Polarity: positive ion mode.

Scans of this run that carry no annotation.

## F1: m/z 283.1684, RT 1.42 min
    137.0503;63
    137.0681;76
    177.0263;73
    177.1148;59
    207.0798;59
    250.1313;71
    255.0827;61
    263.1136;56
    267.1669;68
    281.1322;100

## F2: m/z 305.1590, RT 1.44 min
    93.0298;7
    122.0381;6
    137.0603;44
    138.0635;7
    185.0521;8
    213.0869;11
    217.1197;6
    267.0911;7
    303.1945;7
    305.1563;100

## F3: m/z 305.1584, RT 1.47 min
    137.0595;59
    138.0645;15
    139.0658;5
    147.0459;5
    153.0674;6
    249.0055;5
    252.1037;7
    273.1206;6
    292.0764;5
    305.1566;100

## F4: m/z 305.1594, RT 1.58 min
    132.1046;4
    137.0596;68
    137.0914;4
    138.0616;18
    151.0401;5
    165.0523;4
    167.0736;6
    211.0487;3
    268.0652;5
    305.1572;100

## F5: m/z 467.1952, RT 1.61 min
    114.1077;57
    167.0922;70
    177.0768;65
    209.0809;57
    223.0879;60
    281.1686;68
    315.0584;100
    321.1220;68
    323.1215;68
    339.1054;63

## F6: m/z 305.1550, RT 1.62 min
    137.0582;47
    147.0444;5
    149.0591;5
    173.0097;4
    181.0486;4
    181.0673;6
    194.1418;4
    274.1166;6
    303.1132;4
    305.1576;100

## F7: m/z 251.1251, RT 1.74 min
    125.0625;5
    143.1071;6
    153.0541;5
    155.1137;6
    180.0123;4
    189.0551;4
    192.1014;5
    205.0834;4
    219.0344;7
    251.1266;100

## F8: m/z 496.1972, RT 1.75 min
    125.0574;10
    133.0500;5
    138.0306;6
    153.0560;8
    154.0591;6
    185.0810;100
    186.0862;14
    281.0944;7
    313.1047;5
    347.1352;7

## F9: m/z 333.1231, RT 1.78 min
    84.9610;10
    137.0582;100
    167.0698;85
    187.1476;11
    211.0759;9
    228.0802;19
    239.0627;10
    243.0865;11
    268.0714;16
    319.0872;10

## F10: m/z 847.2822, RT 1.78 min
    143.0020;5
    185.0844;11
    303.1206;6
    340.1691;6
    432.2253;5
    439.1248;6
    501.1574;100
    502.1570;33
    505.1663;10
    585.5709;6

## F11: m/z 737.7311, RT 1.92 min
    170.0687;9
    185.0788;19
    273.0300;9
    347.1342;9
    395.1282;12
    498.1480;100
    498.6507;65
    499.1494;12
    501.1612;10
    644.0143;10

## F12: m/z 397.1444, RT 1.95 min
    167.0684;40
    175.1472;6
    209.0796;22
    211.0913;6
    234.0853;13
    238.9614;5
    257.0744;6
    259.0663;6
    395.1345;9
    397.1482;100

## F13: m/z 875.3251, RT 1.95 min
    167.0692;6
    171.0335;5
    235.0930;5
    395.1306;4
    397.1448;19
    398.1540;4
    501.1620;100
    502.1607;16
    517.1183;5
    532.6816;5

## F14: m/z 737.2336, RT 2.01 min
    185.0823;25
    219.0114;9
    239.0882;9
    301.0581;9
    427.0907;10
    468.1610;10
    498.1492;100
    498.6538;65
    499.1482;28
    501.1519;25

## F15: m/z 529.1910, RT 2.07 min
    212.0787;8
    221.0966;6
    251.1270;5
    252.1306;7
    307.1055;4
    312.1228;5
    317.0838;14
    347.1499;5
    351.1471;5
    529.1876;100

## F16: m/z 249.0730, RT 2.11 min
    121.0632;68
    169.0643;95
    172.0795;71
    186.0528;68
    187.0837;76
    203.0951;68
    209.0706;74
    216.0608;100
    231.0418;92
    238.0814;84

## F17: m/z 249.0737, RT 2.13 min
    106.0863;100
    144.0572;56
    149.0948;55
    170.0874;55
    188.0681;56
    191.0589;55
    216.0742;53
    231.1156;60
    231.9039;65
    237.0377;60

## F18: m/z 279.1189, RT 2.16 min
    119.0828;11
    147.0385;8
    147.1211;8
    149.0549;9
    201.0607;9
    227.1080;8
    236.1466;11
    255.0031;9
    260.1574;12
    279.1228;100

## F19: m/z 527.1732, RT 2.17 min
    156.0099;10
    251.1021;9
    257.1262;10
    267.1587;8
    271.0330;25
    281.1339;10
    282.1022;9
    283.1490;18
    329.0869;14
    527.1758;100

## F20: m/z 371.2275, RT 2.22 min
    89.0612;31
    90.0633;17
    99.0454;12
    133.0831;51
    147.0819;10
    177.1104;28
    235.1297;14
    267.0912;12
    369.1830;19
    371.2298;100

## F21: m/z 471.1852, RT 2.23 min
    181.0824;4
    185.0448;7
    232.0674;9
    234.0872;13
    243.0832;12
    267.1191;5
    281.1331;5
    283.1566;12
    469.1660;25
    471.1841;100

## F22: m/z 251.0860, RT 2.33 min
    170.0529;21
    177.0015;18
    201.0737;19
    204.1060;21
    205.1471;25
    219.0162;17
    220.0986;17
    231.0264;18
    233.0522;17
    251.0889;100

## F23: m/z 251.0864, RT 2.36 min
    110.9974;48
    175.0750;30
    192.0887;34
    200.9980;37
    205.0396;36
    205.0723;42
    215.1411;33
    218.0687;39
    247.1867;37
    251.0872;100

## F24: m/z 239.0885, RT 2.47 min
    99.0440;13
    111.0767;10
    132.0558;8
    165.0891;25
    179.1061;12
    189.0556;9
    190.0861;8
    197.1411;11
    228.1022;8
    239.0901;100

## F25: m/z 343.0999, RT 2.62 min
    81.0328;6
    138.0307;6
    140.0471;12
    171.0607;6
    181.0502;100
    199.0609;9
    299.0945;8
    325.0885;14
    341.1937;22
    343.0980;16

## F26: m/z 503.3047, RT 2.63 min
    89.0595;46
    133.0853;100
    177.1109;50
    181.0490;14
    214.0904;16
    221.1419;24
    267.1561;14
    279.0847;13
    397.2412;14
    503.3099;89

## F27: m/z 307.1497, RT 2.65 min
    81.0348;5
    118.0570;5
    124.0841;6
    137.0574;5
    165.0833;6
    259.0550;6
    266.0793;7
    305.1344;24
    305.1728;7
    307.1522;100

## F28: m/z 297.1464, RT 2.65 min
    209.1014;15
    211.0765;32
    223.0700;17
    223.1074;12
    237.0908;65
    238.0971;14
    251.1113;12
    261.1271;17
    279.1384;100
    280.1371;13

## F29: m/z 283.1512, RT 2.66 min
    121.0269;18
    123.0410;99
    151.0821;22
    155.1030;15
    156.0093;29
    163.0731;16
    163.1080;16
    225.1101;16
    267.1691;22
    283.1509;100

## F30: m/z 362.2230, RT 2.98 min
    89.0600;100
    102.0684;27
    102.0940;14
    124.0816;13
    133.0853;71
    155.0986;30
    177.1104;37
    199.1245;28
    215.0600;11
    270.1006;12

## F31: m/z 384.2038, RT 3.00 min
    144.0784;15
    185.1186;9
    213.1102;7
    225.0991;11
    237.1313;7
    289.0890;8
    336.1407;8
    355.1509;7
    382.1959;29
    384.2054;100

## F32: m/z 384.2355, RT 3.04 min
    80.0532;21
    89.0586;96
    102.0672;35
    133.0854;100
    146.0933;15
    155.0974;32
    177.1134;45
    199.1241;25
    221.1400;26
    384.2381;13

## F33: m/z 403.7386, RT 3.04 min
    89.0606;67
    123.0439;55
    177.1072;47
    188.1026;88
    207.0651;47
    210.1176;86
    232.1257;68
    297.0613;46
    395.2305;100
    401.1245;46

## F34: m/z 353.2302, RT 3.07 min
    109.1025;4
    115.0543;4
    141.0923;6
    231.1472;5
    295.1534;5
    302.1090;4
    309.0803;4
    335.2214;12
    351.2101;36
    353.2288;100

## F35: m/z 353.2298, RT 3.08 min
    130.0153;3
    193.0833;3
    219.0754;3
    237.1051;4
    267.0837;6
    293.1663;3
    335.2231;9
    351.1763;21
    351.2126;31
    353.2299;100

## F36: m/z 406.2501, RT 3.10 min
    89.0604;82
    102.0710;17
    131.0690;17
    133.0839;100
    142.0900;14
    155.0988;45
    177.1090;58
    181.0481;28
    221.1365;16
    406.2523;47

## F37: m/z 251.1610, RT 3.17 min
    113.1004;11
    119.0836;10
    120.0284;10
    145.0595;11
    151.0504;9
    156.0587;8
    159.0810;11
    163.1123;8
    168.1419;8
    251.1597;100

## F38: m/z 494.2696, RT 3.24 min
    166.0874;4
    188.1014;9
    210.1164;4
    249.1442;5
    254.1387;4
    483.2922;4
    491.2583;16
    491.7673;6
    492.2622;6
    494.2681;100

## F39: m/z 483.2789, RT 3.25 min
    89.0597;65
    102.0677;28
    133.0848;100
    144.0774;34
    166.0911;51
    177.1131;34
    188.1062;23
    210.1177;24
    232.1339;49
    481.2473;30

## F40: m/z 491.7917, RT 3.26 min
    89.0585;100
    133.0835;37
    144.0784;30
    210.1157;34
    254.1395;35
    281.1156;31
    353.0986;32
    481.3052;36
    483.2818;33
    489.2429;30

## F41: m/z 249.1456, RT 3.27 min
    119.0842;8
    131.0873;7
    131.1059;6
    151.0330;6
    154.0621;7
    162.9796;6
    178.0115;6
    197.1192;6
    231.0933;7
    249.1465;100

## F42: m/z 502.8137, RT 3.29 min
    89.0571;33
    133.0870;67
    144.0771;47
    166.0888;45
    177.1127;49
    181.0491;34
    188.1045;24
    221.1345;28
    232.1281;27
    501.2642;100

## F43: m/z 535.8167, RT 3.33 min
    89.0650;59
    133.0850;94
    166.0852;83
    177.1099;72
    188.1009;89
    232.1286;96
    276.1514;70
    527.3027;100
    533.2464;75
    533.2786;72

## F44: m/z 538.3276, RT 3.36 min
    89.0597;73
    133.0847;100
    155.0971;27
    175.0964;21
    177.1128;83
    199.1243;57
    221.1358;44
    243.1568;23
    535.2845;22
    536.2856;23

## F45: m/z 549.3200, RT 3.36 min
    89.0605;65
    133.0875;100
    144.0774;25
    166.0889;23
    177.1121;34
    188.1037;40
    210.1151;29
    221.1360;21
    232.1276;49
    266.1678;23

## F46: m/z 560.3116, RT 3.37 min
    80.0541;5
    89.0581;5
    133.0848;7
    177.1119;5
    181.0472;6
    210.1119;5
    557.2954;9
    557.7932;6
    557.8320;9
    560.3104;100

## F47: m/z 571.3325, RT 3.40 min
    89.0592;39
    133.0849;79
    144.0783;37
    166.0893;47
    177.1113;34
    184.0731;100
    188.1051;27
    221.1376;25
    568.3174;28
    569.3315;25

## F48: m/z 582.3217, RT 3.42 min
    89.0594;32
    133.0837;20
    184.0732;10
    221.1390;16
    571.3270;11
    571.8384;18
    579.2802;11
    579.3264;14
    579.8400;15
    582.3212;100

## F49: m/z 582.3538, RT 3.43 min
    89.0585;51
    133.0859;100
    177.1128;72
    199.1244;23
    209.0798;21
    221.1375;24
    339.1255;21
    579.3205;31
    580.3231;23
    580.3646;19

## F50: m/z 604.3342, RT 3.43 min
    89.0567;8
    166.0927;9
    181.0466;9
    207.0558;7
    232.1335;8
    345.0938;7
    601.3222;21
    601.8564;18
    602.3557;14
    604.3355;100

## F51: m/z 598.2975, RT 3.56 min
    125.0008;5
    137.0608;7
    184.0730;100
    185.0743;6
    199.0680;9
    267.1604;6
    559.2355;5
    595.3437;22
    596.3336;11
    598.2969;59

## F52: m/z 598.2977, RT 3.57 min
    125.0015;10
    167.0678;7
    184.0731;100
    185.0752;11
    357.1260;5
    579.3564;5
    595.2526;6
    595.3371;13
    596.3091;7
    598.3004;54

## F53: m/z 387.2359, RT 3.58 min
    93.0701;5
    131.0395;8
    167.0680;7
    337.1046;19
    351.1145;6
    351.2289;6
    353.1814;6
    369.1374;12
    385.2917;6
    387.2359;100

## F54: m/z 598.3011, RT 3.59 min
    86.0940;10
    149.0583;11
    184.0722;100
    185.0661;10
    191.0735;11
    563.2172;9
    595.2258;10
    595.3506;41
    596.3472;14
    598.3029;86

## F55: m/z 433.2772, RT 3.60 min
    127.0736;4
    149.0942;3
    209.0839;3
    251.1304;3
    351.1024;3
    357.1204;3
    388.1776;3
    431.2270;5
    431.2738;4
    433.2761;100

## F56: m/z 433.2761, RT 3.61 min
    143.1048;3
    151.0814;2
    163.0724;3
    175.0788;2
    181.0826;2
    245.1323;3
    251.1290;2
    418.2599;3
    431.2681;4
    433.2757;100

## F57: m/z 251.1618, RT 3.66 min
    108.0861;7
    133.0993;7
    149.0243;7
    182.9977;6
    205.1209;7
    211.0873;8
    228.0634;6
    233.1595;9
    235.1668;8
    251.1636;100

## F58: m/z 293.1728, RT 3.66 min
    149.0583;14
    159.1170;13
    182.1319;12
    209.1165;22
    229.1582;21
    235.1338;13
    247.1721;20
    275.1974;13
    277.1739;18
    293.1714;100

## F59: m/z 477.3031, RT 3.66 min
    123.0821;7
    135.0443;7
    211.0637;8
    213.1156;7
    231.1128;7
    251.1257;7
    251.1593;13
    475.2451;15
    475.3112;7
    477.3022;100

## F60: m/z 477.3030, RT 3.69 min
    99.0441;7
    125.0954;6
    165.0891;8
    222.1551;5
    251.1601;58
    285.0894;5
    475.1996;6
    475.2356;7
    475.2660;9
    477.3029;100

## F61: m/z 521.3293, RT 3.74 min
    137.0566;9
    139.0760;7
    223.1320;6
    251.1550;10
    291.1551;12
    322.1778;7
    349.1607;7
    519.2859;26
    519.3266;19
    521.3282;100

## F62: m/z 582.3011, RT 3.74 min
    89.0585;12
    184.0725;50
    198.0684;12
    265.1461;18
    353.1905;13
    562.3300;13
    579.3489;67
    580.3449;33
    580.3856;16
    582.3042;100

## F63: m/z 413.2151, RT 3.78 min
    125.0935;7
    263.0769;13
    267.0836;9
    337.1405;6
    355.1588;7
    356.1390;7
    377.2989;6
    378.2752;6
    394.2132;6
    413.2132;100

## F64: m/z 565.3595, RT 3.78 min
    151.0414;15
    167.0669;13
    251.1572;11
    297.1738;10
    309.1674;10
    351.1739;11
    406.1558;14
    449.2001;12
    563.3222;36
    565.3550;100

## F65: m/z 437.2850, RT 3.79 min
    89.0617;4
    167.1146;4
    207.0972;5
    255.1499;5
    263.1863;4
    338.2434;4
    435.1970;7
    435.2307;18
    435.2717;41
    437.2868;100

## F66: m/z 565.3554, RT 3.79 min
    135.1170;12
    167.0767;10
    245.0773;7
    255.1116;7
    385.1309;7
    520.2717;8
    562.3113;8
    563.2992;14
    563.3364;16
    565.3578;100

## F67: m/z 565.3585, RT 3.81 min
    165.0556;11
    177.0166;10
    179.0697;12
    181.0476;12
    184.0713;18
    337.1918;10
    451.2220;13
    563.2851;23
    563.3398;25
    565.3512;100

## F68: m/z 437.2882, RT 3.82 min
    125.0977;8
    137.0595;7
    150.0179;6
    251.1331;6
    377.2253;9
    419.2753;9
    421.3076;8
    435.2349;55
    435.2741;57
    437.2862;100

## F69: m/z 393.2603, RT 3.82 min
    102.1005;8
    129.0918;10
    217.1419;9
    227.1232;13
    304.1345;9
    307.2000;8
    331.1850;8
    373.2045;13
    391.1410;9
    391.2078;100

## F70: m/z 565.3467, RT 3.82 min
    137.0579;24
    139.0744;23
    161.0561;17
    221.1664;23
    279.1169;19
    293.1165;27
    335.1861;17
    339.1127;18
    563.2837;71
    563.3499;100

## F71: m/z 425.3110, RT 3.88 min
    97.0656;12
    117.0917;100
    175.1317;57
    233.1756;16
    234.1878;14
    307.1494;12
    324.1322;17
    423.1997;12
    423.2508;25
    425.3130;59

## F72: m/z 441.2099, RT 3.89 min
    111.0781;8
    117.0938;13
    193.1214;8
    425.3096;28
    426.3126;8
    439.1187;8
    439.1920;10
    439.2167;16
    439.2443;14
    441.2118;100

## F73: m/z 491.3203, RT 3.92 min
    217.1404;3
    267.1195;4
    326.1495;4
    340.6523;3
    471.2954;3
    488.2781;4
    489.2330;7
    489.2831;5
    489.3152;6
    491.3160;100

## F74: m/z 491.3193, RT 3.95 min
    132.0597;2
    143.1018;4
    149.0977;3
    171.1119;2
    177.0581;2
    269.0348;2
    489.2345;5
    489.2636;5
    489.3011;8
    491.3185;100

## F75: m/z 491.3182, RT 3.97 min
    141.0419;5
    182.1262;5
    251.1435;5
    266.0965;5
    287.0920;5
    318.1935;5
    475.2657;6
    489.2434;20
    489.7731;5
    491.3186;100

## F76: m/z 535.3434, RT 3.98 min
    143.1015;6
    160.1261;4
    220.1364;4
    267.1559;4
    408.1385;4
    419.2198;4
    515.3295;5
    533.2739;17
    533.3115;24
    535.3409;100

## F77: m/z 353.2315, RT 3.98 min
    80.9936;7
    97.1049;8
    107.0873;7
    137.0933;7
    223.0950;7
    245.9416;8
    267.1704;8
    297.9772;9
    351.2071;20
    353.2274;100

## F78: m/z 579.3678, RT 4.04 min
    189.1120;6
    270.1253;8
    399.2070;6
    519.3050;6
    521.2573;6
    561.3396;6
    576.3311;12
    577.3045;16
    577.3464;57
    579.3591;100

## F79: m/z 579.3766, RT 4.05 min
    240.1233;12
    251.1582;11
    265.1028;11
    291.1642;15
    393.2202;14
    437.2230;12
    535.2065;11
    552.7220;11
    576.3682;11
    577.3345;100

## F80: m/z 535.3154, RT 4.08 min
    133.0847;25
    149.0555;24
    195.0992;26
    277.0877;21
    333.2091;25
    417.2224;24
    419.2379;38
    517.3105;23
    533.2432;48
    533.2899;100

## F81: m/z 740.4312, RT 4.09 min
    169.1112;10
    184.0720;100
    187.0779;16
    216.1152;10
    342.1773;11
    351.2193;11
    389.1898;11
    398.2251;10
    705.3895;10
    740.4402;35

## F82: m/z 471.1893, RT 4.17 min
    127.0750;13
    209.0518;29
    213.0819;11
    213.1154;17
    227.0633;20
    245.0694;25
    245.1407;11
    263.0822;31
    319.0999;11
    471.1889;100

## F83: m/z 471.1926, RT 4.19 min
    161.0945;12
    189.0428;10
    227.0567;19
    227.1243;14
    245.0678;26
    263.0713;15
    287.1165;10
    301.0985;19
    469.2408;10
    471.1881;100

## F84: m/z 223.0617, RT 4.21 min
    162.9683;19
    173.0641;17
    190.9997;34
    193.1199;17
    193.9718;17
    206.0674;17
    207.0295;37
    208.0174;22
    209.0323;23
    223.0632;100

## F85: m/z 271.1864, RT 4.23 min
    83.0895;8
    119.0853;11
    123.1157;10
    125.1321;8
    129.0898;8
    165.1284;8
    206.0922;13
    210.2102;8
    235.1565;10
    271.1870;100

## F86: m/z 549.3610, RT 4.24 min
    149.0995;4
    184.0759;8
    233.1283;3
    293.1298;3
    376.1802;3
    510.2619;3
    547.2358;3
    547.2872;13
    547.3612;9
    549.3611;100

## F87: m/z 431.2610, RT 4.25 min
    125.0935;5
    133.0676;5
    211.1464;6
    213.1244;5
    227.1336;7
    245.1445;7
    347.1936;5
    397.2149;12
    415.2352;7
    431.2614;100

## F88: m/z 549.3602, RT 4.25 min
    104.1067;4
    184.0759;2
    193.0905;2
    221.0811;3
    259.1290;2
    293.1728;2
    546.3149;3
    547.2934;16
    547.3519;11
    549.3612;100

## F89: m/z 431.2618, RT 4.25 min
    131.0862;4
    133.0670;4
    147.0497;4
    153.1264;4
    159.0660;4
    207.1318;5
    375.2197;6
    404.1390;4
    415.2379;14
    431.2603;100

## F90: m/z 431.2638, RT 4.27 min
    107.0921;4
    133.0613;4
    149.0988;4
    225.1238;4
    227.1331;5
    279.1239;8
    291.1140;4
    397.2262;8
    415.2345;8
    431.2616;100

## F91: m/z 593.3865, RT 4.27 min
    177.1137;6
    267.1560;7
    321.1612;6
    381.1420;6
    421.2119;6
    475.2658;6
    533.3143;6
    591.3104;19
    591.3538;14
    593.3891;100

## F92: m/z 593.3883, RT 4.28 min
    167.1053;5
    199.1174;4
    225.1369;6
    304.1690;6
    391.2079;4
    393.1896;4
    590.3726;5
    591.1957;5
    591.3267;16
    593.3865;100

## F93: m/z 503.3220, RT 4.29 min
    125.0928;38
    175.1328;43
    227.1233;39
    239.1728;44
    343.1126;35
    483.3418;39
    484.3477;43
    501.2078;40
    501.2744;62
    501.3200;100

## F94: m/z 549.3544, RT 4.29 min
    184.0754;22
    209.1104;23
    249.1453;33
    277.1368;26
    293.1730;79
    425.0186;24
    481.1639;24
    546.3467;36
    547.2839;67
    547.3600;100

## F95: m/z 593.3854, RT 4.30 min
    99.0452;11
    167.0721;7
    178.0898;6
    217.1243;6
    233.1820;7
    351.2119;6
    379.2049;8
    575.3636;6
    591.3183;12
    593.3857;100

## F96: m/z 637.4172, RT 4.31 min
    167.0686;9
    207.1208;7
    248.0625;7
    419.2357;6
    576.3004;7
    603.3263;7
    634.3693;14
    635.2942;7
    635.3735;31
    637.4099;100

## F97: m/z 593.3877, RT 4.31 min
    135.0761;6
    325.1866;8
    355.0125;6
    367.2105;6
    573.4166;6
    591.2785;15
    591.3062;15
    591.3458;17
    591.3919;6
    593.3874;100

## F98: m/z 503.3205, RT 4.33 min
    85.0640;3
    121.1007;3
    169.0836;4
    245.1399;8
    270.1668;4
    474.3090;4
    484.2477;3
    485.2856;4
    501.2892;8
    503.3187;100

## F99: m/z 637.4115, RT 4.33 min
    207.0984;8
    261.1408;9
    323.1732;9
    330.2072;9
    335.1778;9
    361.2039;8
    610.4922;8
    635.3201;20
    635.3658;34
    637.4095;100

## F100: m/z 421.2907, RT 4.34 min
    159.0665;6
    169.0807;7
    185.1122;6
    221.0864;7
    241.0889;6
    341.1949;6
    387.2123;6
    419.2386;39
    419.2773;38
    421.2922;100

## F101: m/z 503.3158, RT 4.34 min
    95.0514;8
    117.0913;8
    167.1061;8
    273.1636;7
    344.4241;8
    408.1272;7
    469.2451;14
    500.2464;11
    501.2723;24
    503.3215;100

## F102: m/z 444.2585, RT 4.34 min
    116.0529;23
    124.0428;9
    149.0948;9
    184.0190;12
    245.1407;14
    246.1420;14
    312.1271;15
    338.6561;11
    419.6725;9
    444.2555;100

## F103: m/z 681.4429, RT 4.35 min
    155.0582;8
    253.1159;8
    367.2050;8
    427.2401;9
    510.2416;9
    523.6684;14
    662.3288;8
    679.3729;9
    679.4022;10
    681.4415;100

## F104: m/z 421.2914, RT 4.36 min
    93.0672;5
    207.1020;5
    209.0801;6
    247.1567;6
    385.2349;6
    403.2834;8
    404.2874;7
    419.2450;44
    419.2733;29
    421.2901;100

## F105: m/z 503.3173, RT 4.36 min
    100.0835;6
    175.1119;7
    199.1503;6
    253.0853;6
    275.0930;6
    291.2123;8
    483.2484;7
    485.2484;8
    501.2813;13
    503.3173;100

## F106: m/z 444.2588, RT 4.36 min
    116.0539;25
    133.0638;17
    135.1169;15
    181.0657;12
    227.1250;16
    312.1263;21
    313.1305;15
    441.7200;13
    442.2056;13
    444.2619;100

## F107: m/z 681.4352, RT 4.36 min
    239.0903;11
    285.0237;11
    293.1498;10
    351.2126;10
    402.2629;10
    435.2277;10
    507.3021;10
    661.3724;11
    679.3962;13
    681.4437;100

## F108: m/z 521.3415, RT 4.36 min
    247.1291;14
    279.1318;11
    289.1069;13
    365.6586;15
    440.2434;13
    518.2843;27
    518.3177;14
    519.2942;64
    519.3265;100
    521.3445;95

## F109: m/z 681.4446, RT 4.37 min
    184.0873;10
    330.2611;10
    367.1814;21
    527.7479;10
    678.1273;11
    678.3963;17
    679.3287;18
    679.3922;15
    679.4378;14
    681.4348;100

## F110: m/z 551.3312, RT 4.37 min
    95.0588;15
    121.1012;13
    163.1107;12
    184.0748;26
    185.0810;12
    418.2103;14
    548.3001;12
    549.2594;21
    549.3079;66
    549.3724;100

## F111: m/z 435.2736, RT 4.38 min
    95.0872;4
    125.0944;4
    204.0664;3
    244.9412;3
    286.1204;4
    319.1888;3
    377.2713;3
    433.2164;16
    433.2583;24
    435.2677;100

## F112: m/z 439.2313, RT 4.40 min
    149.0976;14
    211.0896;12
    308.1478;13
    312.1287;15
    369.2382;11
    436.2763;12
    436.3173;12
    437.2474;13
    437.2772;33
    439.2303;100

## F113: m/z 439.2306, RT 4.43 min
    156.0118;5
    173.1219;6
    175.0628;5
    423.1260;6
    425.2506;5
    436.2751;17
    437.1979;4
    437.2484;14
    437.2865;10
    439.2314;100

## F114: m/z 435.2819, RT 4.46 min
    217.1388;13
    249.1429;19
    251.1291;13
    335.1666;13
    361.1974;14
    368.0218;14
    417.2505;12
    433.1887;19
    433.2168;33
    433.2563;100

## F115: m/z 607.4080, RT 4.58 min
    131.0097;3
    167.1100;4
    176.1009;4
    201.0063;4
    215.0486;3
    224.1550;4
    307.1550;6
    605.2857;4
    605.3799;9
    607.4031;100

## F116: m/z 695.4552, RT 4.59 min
    185.0667;7
    189.0273;7
    223.1349;9
    313.1429;7
    337.1589;10
    349.2154;10
    377.1568;8
    693.3456;10
    693.3863;10
    695.4549;100

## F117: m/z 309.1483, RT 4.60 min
    107.0442;12
    121.1059;8
    162.0660;31
    171.0905;9
    183.1065;8
    184.1206;10
    267.1078;11
    291.1818;9
    307.1915;14
    309.1501;100

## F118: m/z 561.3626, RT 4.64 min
    291.1539;7
    349.1502;7
    351.2165;7
    363.2132;7
    373.2066;7
    433.1244;7
    447.2819;7
    558.4149;7
    559.3141;16
    561.3563;100
